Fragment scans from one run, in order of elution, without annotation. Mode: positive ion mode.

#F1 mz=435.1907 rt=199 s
# above 70% of base peak
435.191
# 30-70%
139.050
# 10-30%
107.049
# below 10%
108.051, 133.063, 415.688, 121.048, 238.149, 368.118, 261.125, 331.091, 247.100, 105.069, 399.232, 426.748, 147.054, 125.095, 93.041, 134.064, 183.104, 380.242, 421.145, 337.127, 140.052, 189.124, 275.092, 126.878, 217.047

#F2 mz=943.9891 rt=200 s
# above 70% of base peak
943.989
# 30-70%
619.212, 205.045, 163.075, 765.138, 643.103, 354.205, 556.278, 744.087
# 10-30%
326.082, 539.078, 373.097, 753.137, 477.208, 265.120, 437.106, 472.205, 825.279, 335.100, 602.902, 643.204, 329.996, 807.020, 223.065, 206.117, 240.967, 266.121, 314.079

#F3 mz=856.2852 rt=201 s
# above 70% of base peak
181.049
# 10-30%
524.273, 325.107, 84.025, 275.121, 533.214, 377.013, 151.037, 633.270, 603.215, 329.209, 343.101, 563.182, 237.104, 543.171, 511.075, 856.278, 233.074, 316.993, 837.269, 419.018, 455.088, 491.166, 494.604, 766.167, 314.097, 527.113, 664.200

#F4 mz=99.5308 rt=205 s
# above 70% of base peak
97.030

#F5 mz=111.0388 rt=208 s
# above 70% of base peak
88.021, 91.056
# 10-30%
81.911

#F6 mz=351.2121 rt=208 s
# above 70% of base peak
351.214
# 10-30%
334.155, 91.039, 116.121, 244.131, 293.137, 216.154, 140.064, 349.161, 175.136, 206.940, 217.102, 349.203, 333.204, 216.002, 279.062, 311.323, 336.171, 143.108, 209.131, 323.013, 234.092, 295.172, 321.169, 332.224, 171.100, 292.834, 333.291

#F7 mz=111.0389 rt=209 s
# above 70% of base peak
99.531, 98.510
# 30-70%
87.510, 81.521, 108.537, 88.022, 99.014

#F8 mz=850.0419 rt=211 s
# above 70% of base peak
807.993
# 30-70%
808.990, 850.049, 76.909, 338.011, 248.916, 207.063, 808.051, 333.131, 466.052, 509.019, 659.168, 618.060, 340.956, 360.122, 500.978, 267.076, 342.915, 574.018, 642.146, 501.084, 635.163, 319.941, 210.129, 246.919, 384.141, 371.088, 675.977

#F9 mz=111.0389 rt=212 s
# above 70% of base peak
109.041
# 30-70%
96.008, 91.027, 97.028
# 10-30%
88.018
# below 10%
80.941

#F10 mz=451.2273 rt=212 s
# above 70% of base peak
449.196, 235.047, 275.147, 289.161, 410.093, 422.067, 350.175, 244.131, 429.751, 437.247, 209.082, 416.288
# 30-70%
181.121, 307.195, 324.190, 436.250, 371.072, 328.132, 432.116, 411.027, 433.232, 449.246, 324.050, 434.135, 270.135, 381.224, 449.186, 435.204

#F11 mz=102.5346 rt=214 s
# above 70% of base peak
97.026, 88.023
# 10-30%
88.091

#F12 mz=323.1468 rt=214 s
# above 70% of base peak
323.148
# 10-30%
290.074, 299.130, 125.066, 165.105, 123.080, 276.131, 321.311, 321.211, 133.101, 195.175, 197.130, 209.119, 194.041, 304.185, 188.136, 231.157, 321.169, 257.182, 271.165, 257.086, 277.099, 225.161, 265.152, 163.073, 181.118, 197.977, 173.152

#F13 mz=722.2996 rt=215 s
# above 70% of base peak
181.049
# 10-30%
343.108, 182.052, 199.063, 162.061, 325.089, 621.306, 313.137, 399.109, 173.071, 500.960, 189.102, 281.115, 186.080, 215.019, 298.096, 331.155, 696.754, 181.081, 191.070, 435.233, 140.043, 344.123, 435.271, 440.195, 267.082, 145.048, 420.239

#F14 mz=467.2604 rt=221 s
# above 70% of base peak
465.244, 464.886
# 30-70%
399.053, 204.153, 99.043, 380.980, 121.046, 185.075, 291.156, 275.045, 223.137, 105.072, 464.265, 95.054, 413.235, 429.290, 386.220, 423.179, 443.660, 447.214, 147.078, 467.254, 417.221, 209.157, 265.088, 233.111, 247.150, 266.196

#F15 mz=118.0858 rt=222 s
# above 70% of base peak
118.086
# 10-30%
91.141

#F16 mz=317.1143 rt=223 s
# above 70% of base peak
317.112
# 30-70%
147.083, 283.165, 149.062, 146.017, 309.047, 237.029, 256.109, 299.154, 213.093, 282.249, 315.211, 251.120, 157.112, 221.110, 299.202, 315.158, 122.098
# 10-30%
107.049, 185.037, 267.050, 298.769, 256.211, 195.106
# below 10%
265.185

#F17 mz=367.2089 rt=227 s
# above 70% of base peak
367.212
# 30-70%
140.066, 199.145, 301.210, 155.085
# 10-30%
123.082, 339.104, 323.149, 157.097, 99.043, 185.116, 216.146, 319.216, 183.039, 182.091, 167.103, 239.134, 352.213, 153.089, 315.197, 360.805, 233.077, 271.172, 335.180, 325.261, 365.221, 213.108, 339.203

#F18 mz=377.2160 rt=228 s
# above 70% of base peak
359.198
# 30-70%
306.697, 188.130, 331.214, 340.211, 92.043, 357.208, 213.108, 187.058, 217.108, 375.181, 227.122
# 10-30%
263.120, 311.148, 341.165, 341.201, 167.103, 335.075, 336.127, 357.182, 327.124, 335.111, 151.076, 338.036, 312.145, 197.113, 377.221

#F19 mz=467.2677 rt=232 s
# above 70% of base peak
467.263, 125.095
# 30-70%
123.128, 135.046, 451.283, 241.115, 450.296, 217.145, 261.131, 259.118, 298.975, 432.231, 167.098, 169.086, 356.205, 139.052, 310.121, 386.888, 127.077, 264.150, 420.268, 229.141, 391.256, 465.258, 450.262, 140.078, 379.221, 296.098

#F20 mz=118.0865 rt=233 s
# above 70% of base peak
118.086
# 30-70%
83.083

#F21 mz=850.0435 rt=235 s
# above 70% of base peak
808.003, 809.023
# 30-70%
850.055, 360.163, 247.945, 468.218, 676.003, 348.967, 168.009, 355.092, 320.983, 248.916, 385.119, 175.104, 260.951, 692.086, 801.365, 344.156, 451.957, 153.066, 284.116, 159.039, 327.984, 548.167, 563.096, 820.738, 258.961, 845.173

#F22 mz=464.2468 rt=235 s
# above 70% of base peak
125.095, 257.109, 431.248, 207.063
# 30-70%
272.831, 140.066, 349.164, 337.207, 271.165, 139.108, 245.176, 332.830, 390.266, 448.231, 322.113, 245.137, 227.131, 282.079, 194.141, 249.142, 210.115, 189.130, 249.076, 383.070, 407.067, 160.131, 139.046, 185.083

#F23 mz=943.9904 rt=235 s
# above 70% of base peak
943.987
# 10-30%
519.282, 179.080, 254.099, 814.253, 625.619, 175.078, 554.267, 549.154, 735.828, 147.003, 425.099, 467.168, 518.223, 225.134, 285.105, 331.115, 156.077, 167.072, 637.223, 699.159, 460.050, 629.224, 861.194, 760.163, 613.191, 369.137, 388.152

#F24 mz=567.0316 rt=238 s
# above 70% of base peak
565.317
# 30-70%
355.113, 243.150, 385.927, 167.072, 139.044, 295.107, 129.050, 171.141, 257.086, 323.106, 256.834, 347.105, 565.356, 206.091, 279.098, 547.292, 373.204, 505.338, 268.100, 193.081, 385.140, 332.974, 545.489, 357.922, 397.149, 89.058, 308.167

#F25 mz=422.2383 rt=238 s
# above 70% of base peak
387.198, 213.110, 227.126
# 30-70%
171.108, 115.081, 127.075, 231.115, 125.057, 388.201, 187.104, 390.188, 123.049, 101.063, 123.079, 385.219, 183.139, 167.072, 203.075, 405.220, 420.231, 403.270, 203.106, 209.080, 172.097, 199.103, 217.105, 221.154, 265.120

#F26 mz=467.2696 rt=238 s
# above 70% of base peak
467.273
# 10-30%
465.251, 129.086, 212.134, 251.138, 237.076, 213.117, 198.086, 115.038, 139.054, 187.115, 431.233, 367.158, 399.105, 449.233, 359.846, 423.289, 464.234, 211.142, 371.245, 465.143, 221.092, 267.160, 356.111, 447.232, 98.058, 297.314, 385.236

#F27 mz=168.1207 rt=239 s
# above 70% of base peak
151.096
# 30-70%
151.012, 139.103, 141.063, 149.966, 153.093, 107.086

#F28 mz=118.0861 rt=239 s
# above 70% of base peak
118.086
# below 10%
118.185

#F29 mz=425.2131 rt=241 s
# above 70% of base peak
425.215
# 30-70%
388.215, 123.115, 392.228, 199.089
# 10-30%
238.185, 147.083, 326.398, 187.115, 391.249, 353.184, 228.968, 229.215, 423.200, 389.211, 374.208, 402.145, 355.913, 163.111, 299.209, 350.097, 223.089, 423.273, 326.197, 353.262, 246.164, 329.891
# below 10%
417.262

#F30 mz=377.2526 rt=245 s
# above 70% of base peak
359.238
# 30-70%
360.255
# 10-30%
285.202, 193.138, 217.143, 270.158, 333.124, 344.208, 343.209, 349.926, 179.791, 225.104, 243.104, 247.100, 121.044, 233.171, 161.182, 277.179, 125.095, 147.078, 313.164, 359.296, 143.077, 241.140, 286.207, 371.222, 228.132, 361.258

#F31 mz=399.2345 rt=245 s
# above 70% of base peak
399.233
# 30-70%
267.166, 167.144, 283.158, 331.232, 365.268, 320.360, 125.031
# 10-30%
345.253, 382.230, 219.099, 397.304, 197.122, 349.224, 341.242, 324.909, 299.164, 167.108, 282.998, 282.202, 226.152, 366.210, 200.097, 397.221, 303.114, 385.263, 349.175, 363.279

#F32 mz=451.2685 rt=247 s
# above 70% of base peak
451.262
# 30-70%
218.149, 423.101, 221.116, 361.149, 291.125, 287.173, 449.318, 326.172, 331.218, 415.169, 169.124, 193.117, 335.180, 345.238, 267.160, 390.129, 357.185, 271.152, 449.183, 311.088, 415.247, 415.225, 135.044, 165.079, 183.066, 271.067, 191.098

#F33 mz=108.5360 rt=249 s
# above 70% of base peak
98.017, 77.996, 87.003, 99.947

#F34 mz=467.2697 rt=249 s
# above 70% of base peak
467.273, 465.247
# 30-70%
251.125, 449.266, 465.313, 428.228, 223.140, 431.271, 429.235, 232.195, 276.167, 135.116, 224.052, 156.077
# 10-30%
261.118, 295.199, 103.056, 133.101, 192.077, 367.036, 127.077, 144.078, 211.096, 371.252, 171.100, 291.145, 464.256, 429.242

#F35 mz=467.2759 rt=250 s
# above 70% of base peak
467.275
# 30-70%
139.048
# 10-30%
251.125, 309.173, 140.068, 432.248, 221.119, 449.266, 354.152, 403.186, 171.100, 214.058, 293.206, 111.037, 224.940, 227.125, 416.280, 416.702, 330.939, 267.092, 350.116, 121.040, 193.126, 450.271, 211.128, 348.971, 401.260, 429.113

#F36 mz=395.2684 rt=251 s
# above 70% of base peak
118.086
# 10-30%
114.089, 333.211, 393.229, 109.099, 119.083, 103.054, 166.092, 211.133, 269.133, 234.136, 357.212, 183.141, 120.090, 359.255
# below 10%
215.138, 295.162, 367.184, 271.201, 278.203, 377.263, 274.063, 393.718, 233.134, 161.099, 276.009, 331.203, 341.191

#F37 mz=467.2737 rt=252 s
# above 70% of base peak
467.271
# 30-70%
449.269, 211.139, 247.232, 449.309
# 10-30%
223.101, 329.132, 341.117, 211.102, 227.137, 413.262, 249.111, 255.089, 330.224, 451.279, 465.269, 209.116, 271.974, 414.125, 133.090, 139.053, 431.252, 268.989, 277.047, 309.166, 464.222, 121.042, 142.120

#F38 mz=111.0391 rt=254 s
# above 70% of base peak
98.516
# 30-70%
87.003, 97.030, 97.337
# 10-30%
97.640
# below 10%
97.526

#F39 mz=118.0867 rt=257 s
# above 70% of base peak
118.087
# 10-30%
91.052

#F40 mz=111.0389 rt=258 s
# above 70% of base peak
97.027, 98.514
# 30-70%
99.513, 99.532, 79.017, 90.527

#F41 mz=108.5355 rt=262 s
# above 70% of base peak
98.511, 87.376
# 30-70%
89.942
# 10-30%
97.514, 96.804

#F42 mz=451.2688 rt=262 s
# above 70% of base peak
449.251
# 30-70%
245.141, 415.229, 171.104, 361.217, 420.240, 358.148, 261.167, 207.100, 192.116, 192.913, 312.085, 419.238, 307.104, 449.281, 333.167, 392.871, 251.085, 263.130, 449.181, 258.932, 113.070
# 10-30%
234.077, 165.128, 172.105, 295.169, 391.209, 142.849

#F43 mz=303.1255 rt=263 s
# above 70% of base peak
137.057
# 30-70%
205.165, 275.160, 228.217, 281.889, 267.189, 283.175, 282.032, 285.149, 111.112, 301.158
# 10-30%
195.178, 208.068, 267.160, 285.291, 268.058, 237.189, 287.170, 301.110, 287.682, 175.107, 157.119, 245.977, 263.075, 142.083, 175.130
# below 10%
107.072, 143.103

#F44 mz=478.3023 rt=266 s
# above 70% of base peak
261.109, 407.103, 380.227, 129.116, 205.125, 202.899, 323.217, 476.314
# 30-70%
269.175, 445.135, 276.931, 76.040, 127.118, 133.099, 293.116, 151.110, 178.097, 247.160, 423.273, 150.098, 307.066, 443.261, 125.095, 210.198, 170.103, 266.900, 437.235, 295.145

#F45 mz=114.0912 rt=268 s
# above 70% of base peak
114.090
# 10-30%
113.059, 114.116, 113.985

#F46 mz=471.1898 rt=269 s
# above 70% of base peak
471.189
# 10-30%
245.067, 198.060, 203.100, 319.105, 171.118, 443.157, 469.239, 132.094, 227.161, 277.096, 199.063, 299.137, 468.261, 171.069, 236.064, 301.096, 380.851, 435.287, 151.127, 329.123, 212.050, 247.081, 427.253, 246.067, 263.072, 320.108, 371.249

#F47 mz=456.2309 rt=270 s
# above 70% of base peak
133.113, 292.160, 208.791, 261.112, 143.087, 155.105, 323.092, 219.025, 456.229, 437.181, 454.261
# 30-70%
339.156, 454.189, 123.080, 299.147, 333.163, 217.079, 395.278, 433.088, 405.284, 264.092, 214.102, 245.139, 436.296, 135.044, 381.166, 268.100, 268.918

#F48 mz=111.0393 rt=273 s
# above 70% of base peak
88.022, 96.012, 97.028, 100.033, 99.013
# 30-70%
106.029, 87.004
# 10-30%
79.017

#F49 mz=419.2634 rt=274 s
# above 70% of base peak
229.153
# 30-70%
259.153, 109.106, 181.124, 286.174, 374.192, 417.237, 231.121, 385.224, 417.185, 416.868, 109.068, 85.101, 185.119, 251.094, 266.900, 172.141, 383.235, 401.256, 153.089, 379.015
# 10-30%
305.118, 153.956, 203.075, 319.720, 387.240, 365.278, 384.082

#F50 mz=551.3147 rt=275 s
# above 70% of base peak
526.980, 549.374, 176.081, 115.959, 526.337, 168.104
# 30-70%
499.288, 426.970, 261.160, 506.161, 298.958, 346.173, 353.165, 433.178, 160.108, 256.965, 421.149, 123.075, 219.093, 401.204, 124.081, 309.163, 549.340, 133.088, 349.167, 184.956, 355.125, 315.162

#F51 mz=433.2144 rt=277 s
# above 70% of base peak
196.202, 88.051, 416.198, 101.059, 241.069, 139.047, 333.200, 309.173, 203.177
# 30-70%
227.129, 400.233, 279.158, 391.205, 431.154, 346.898, 230.149, 415.801, 397.221, 401.224, 295.216, 346.650, 343.254, 393.091
# 10-30%
346.676, 415.408, 412.266, 187.128
# below 10%
212.203

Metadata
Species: Homo sapiens
MS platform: maXis
Study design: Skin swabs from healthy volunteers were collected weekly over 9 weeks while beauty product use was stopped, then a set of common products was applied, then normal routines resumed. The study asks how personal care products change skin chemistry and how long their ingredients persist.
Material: skin swab, Arm
Time: week 6.5
Clinical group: healthy
Method: C18 positive ESI, maXis Q-TOF
Treatment: common beauty products applied
Study: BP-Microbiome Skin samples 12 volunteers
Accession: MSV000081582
